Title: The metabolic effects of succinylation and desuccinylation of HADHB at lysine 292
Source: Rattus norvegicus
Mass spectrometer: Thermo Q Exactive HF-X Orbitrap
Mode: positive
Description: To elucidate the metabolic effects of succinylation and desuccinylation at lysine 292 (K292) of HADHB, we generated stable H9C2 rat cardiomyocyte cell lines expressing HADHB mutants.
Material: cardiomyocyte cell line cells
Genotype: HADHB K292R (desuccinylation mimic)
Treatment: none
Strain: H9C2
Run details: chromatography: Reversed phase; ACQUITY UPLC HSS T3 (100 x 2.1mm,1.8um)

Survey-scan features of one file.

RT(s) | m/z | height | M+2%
420 | 380.337 | 2.5e7 | -
421 | 396.332 | 2.2e9 | 4
421 | 440.360 | 1.1e9 | 5
421 | 239.149 | 2.2e7 | -
421 | 505.311 | 2.0e7 | -
421 | 99.084 | 1.6e7 | -
422 | 352.307 | 1.2e9 | 3
422 | 424.362 | 3.2e7 | -
422 | 99.081 | 2.0e7 | -
422 | 88.074 | 1.0e7 | -
423 | 468.392 | 1.4e7 | -
424 | 124.087 | 1.2e8 | -
424 | 338.341 | 1.9e7 | -
426 | 104.108 | 1.6e8 | -
426 | 146.117 | 1.3e7 | -
429 | 366.320 | 1.1e7 | -
429 | 718.527 | 1.1e7 | -
430 | 630.477 | 4.8e7 | 9
430 | 674.505 | 2.0e7 | -
431 | 542.423 | 1.3e8 | 6
431 | 586.453 | 8.2e7 | -
431 | 563.353 | 1.1e7 | -
431 | 548.381 | 1.0e7 | -
432 | 454.375 | 2.6e8 | 5
432 | 498.401 | 2.4e8 | 6
432 | 410.347 | 1.0e8 | 3
432 | 459.326 | 6.9e7 | 5
432 | 503.351 | 5.4e7 | 8
432 | 634.455 | 3.8e7 | -
432 | 415.302 | 2.9e7 | 4
432 | 678.480 | 1.9e7 | -
432 | 475.305 | 1.8e7 | 12
432 | 393.320 | 1.4e7 | -
432 | 437.346 | 1.2e7 | -
432 | 546.398 | 6.8e7 | -
432 | 590.430 | 5.3e7 | -
432 | 595.382 | 1.5e7 | -
433 | 502.373 | 6.1e7 | -
433 | 458.347 | 4.7e7 | -
433 | 507.329 | 2.1e7 | -
433 | 551.354 | 1.7e7 | -
433 | 414.319 | 1.3e7 | -
433 | 463.303 | 1.2e7 | -
441 | 688.523 | 2.0e7 | -
441 | 644.497 | 3.6e7 | 9
442 | 600.467 | 5.6e7 | 7
442 | 605.425 | 1.5e7 | 7
443 | 512.415 | 1.5e8 | 6
443 | 556.441 | 9.7e7 | 6
443 | 517.369 | 4.6e7 | 6
443 | 561.398 | 2.9e7 | 6
443 | 577.374 | 1.3e7 | 13
444 | 468.390 | 1.1e8 | 5
444 | 533.344 | 1.8e7 | 12
444 | 473.343 | 5.2e7 | 6
445 | 424.362 | 7.8e7 | 4
445 | 429.318 | 4.3e7 | 4
445 | 380.337 | 3.7e7 | 4
445 | 363.309 | 2.2e7 | 3
445 | 489.318 | 1.8e7 | 11
445 | 385.294 | 1.7e7 | 4
445 | 445.291 | 1.5e7 | 9
446 | 407.338 | 1.9e7 | 5
453 | 702.532 | 1.7e7 | -
454 | 658.509 | 2.7e7 | 8
454 | 663.462 | 1.0e7 | 9
454 | 614.481 | 4.6e7 | 9
454 | 619.441 | 1.6e7 | 8
455 | 570.459 | 7.5e7 | 7
455 | 591.386 | 1.2e7 | 13
456 | 526.430 | 8.9e7 | 6
456 | 575.413 | 3.3e7 | 6
457 | 531.386 | 5.1e7 | 5
457 | 547.359 | 1.2e7 | 12
459 | 487.361 | 3.0e7 | 5
459 | 482.403 | 2.6e7 | 5
459 | 124.087 | 1.8e7 | -
460 | 468.390 | 1.9e7 | -
460 | 424.362 | 1.6e7 | 4
460 | 473.343 | 1.2e7 | 6
467 | 760.580 | 1.2e7 | 12
468 | 716.551 | 1.5e7 | 11
469 | 672.525 | 2.9e7 | 9
469 | 124.087 | 1.2e7 | -
469 | 628.501 | 5.9e7 | 8
469 | 633.452 | 2.3e7 | 7
469 | 677.485 | 1.1e7 | 10
470 | 584.476 | 6.6e7 | 7
471 | 605.401 | 1.1e7 | 14
472 | 589.430 | 4.5e7 | 7
472 | 540.448 | 2.2e7 | 6
474 | 545.405 | 6.1e7 | 6
474 | 531.386 | 1.3e7 | 5
476 | 501.377 | 2.9e7 | 6
477 | 496.419 | 1.5e7 | 6
484 | 774.596 | 1.1e7 | 12
485 | 735.522 | 1.0e7 | 11
485 | 730.570 | 2.1e7 | -
486 | 686.539 | 3.5e7 | 9
487 | 691.499 | 2.2e7 | 9
488 | 642.516 | 4.6e7 | 8
488 | 647.467 | 4.3e7 | 8
491 | 603.447 | 1.8e7 | 7
491 | 598.489 | 1.1e7 | 8
504 | 124.087 | 5.5e8 | -
504 | 83.061 | 6.6e7 | -
504 | 113.071 | 1.7e7 | -
504 | 140.082 | 1.4e7 | -
507 | 744.579 | 1.1e7 | -
508 | 124.087 | 1.1e7 | -
509 | 700.557 | 2.3e7 | 10
509 | 705.510 | 1.9e7 | -
513 | 656.528 | 2.2e7 | 10
516 | 661.485 | 1.9e7 | -
519 | 617.460 | 3.5e7 | 8
520 | 612.507 | 1.3e7 | 8
524 | 104.993 | 3.9e8 | -
524 | 199.001 | 3.3e8 | -
524 | 105.043 | 1.3e8 | -
524 | 200.996 | 1.3e8 | -
524 | 118.087 | 1.2e8 | -
524 | 782.572 | 1.2e8 | 23
524 | 754.534 | 8.3e7 | -
524 | 140.068 | 7.7e7 | -
524 | 780.554 | 6.9e7 | -
524 | 808.584 | 6.5e7 | -
524 | 120.102 | 4.3e7 | -
524 | 756.553 | 3.7e7 | -
524 | 806.565 | 3.4e7 | -
524 | 772.524 | 3.4e7 | -
524 | 768.553 | 2.9e7 | -
524 | 810.600 | 2.9e7 | -
524 | 120.966 | 2.2e7 | -
524 | 144.982 | 1.8e7 | -
524 | 774.535 | 1.6e7 | -
524 | 805.557 | 1.5e7 | -
524 | 742.528 | 1.5e7 | -
524 | 185.115 | 1.5e7 | -
524 | 240.028 | 1.4e7 | -
524 | 749.531 | 1.3e7 | -
524 | 79.990 | 1.2e7 | -
524 | 834.600 | 1.1e7 | 23
525 | 181.028 | 1.8e8 | -
525 | 703.572 | 9.4e7 | -
525 | 732.554 | 6.8e7 | -
525 | 758.568 | 5.2e7 | -
525 | 413.266 | 4.2e7 | -
525 | 786.606 | 3.2e7 | 7
525 | 705.590 | 2.9e7 | -
525 | 734.571 | 2.5e7 | -
525 | 140.002 | 2.3e7 | -
525 | 357.260 | 2.2e7 | -
525 | 222.005 | 2.1e7 | -
525 | 237.978 | 1.7e7 | -
525 | 731.609 | 1.6e7 | -
525 | 746.568 | 1.5e7 | -
525 | 748.525 | 1.4e7 | -
525 | 313.236 | 1.3e7 | -
525 | 429.241 | 1.1e7 | -
525 | 154.005 | 1.1e7 | -
526 | 111.021 | 9.0e8 | -
526 | 102.034 | 5.4e8 | -
526 | 112.018 | 3.4e8 | -
526 | 131.534 | 2.4e8 | -
526 | 111.519 | 2.2e8 | 2
526 | 94.046 | 1.4e8 | -
526 | 122.547 | 1.2e8 | -
526 | 109.522 | 1.1e8 | -
526 | 132.531 | 9.3e7 | -
526 | 81.521 | 7.4e7 | -
526 | 139.988 | 6.6e7 | 45
526 | 139.018 | 6.0e7 | -
526 | 199.999 | 5.0e7 | -
526 | 113.017 | 4.4e7 | -
526 | 102.536 | 4.4e7 | -
526 | 761.593 | 3.5e7 | -
526 | 90.526 | 3.4e7 | -
526 | 196.004 | 3.3e7 | -
526 | 222.055 | 3.1e7 | -
526 | 181.016 | 3.0e7 | -
526 | 91.006 | 2.8e7 | -
526 | 750.546 | 2.6e7 | -
526 | 132.036 | 2.5e7 | -
526 | 91.505 | 2.2e7 | -
526 | 95.045 | 2.0e7 | -
526 | 724.526 | 1.9e7 | -
526 | 94.546 | 1.9e7 | -
526 | 89.009 | 1.8e7 | -
526 | 100.012 | 1.6e7 | -
526 | 82.538 | 1.5e7 | -
526 | 97.992 | 1.4e7 | -
526 | 391.285 | 1.4e7 | -
526 | 123.049 | 1.3e7 | -
526 | 123.041 | 1.3e7 | -
526 | 183.010 | 1.3e7 | -
526 | 98.014 | 1.3e7 | -
526 | 524.373 | 1.2e7 | -
526 | 133.530 | 1.2e7 | -
526 | 104.031 | 1.1e7 | -
526 | 207.017 | 1.1e7 | -
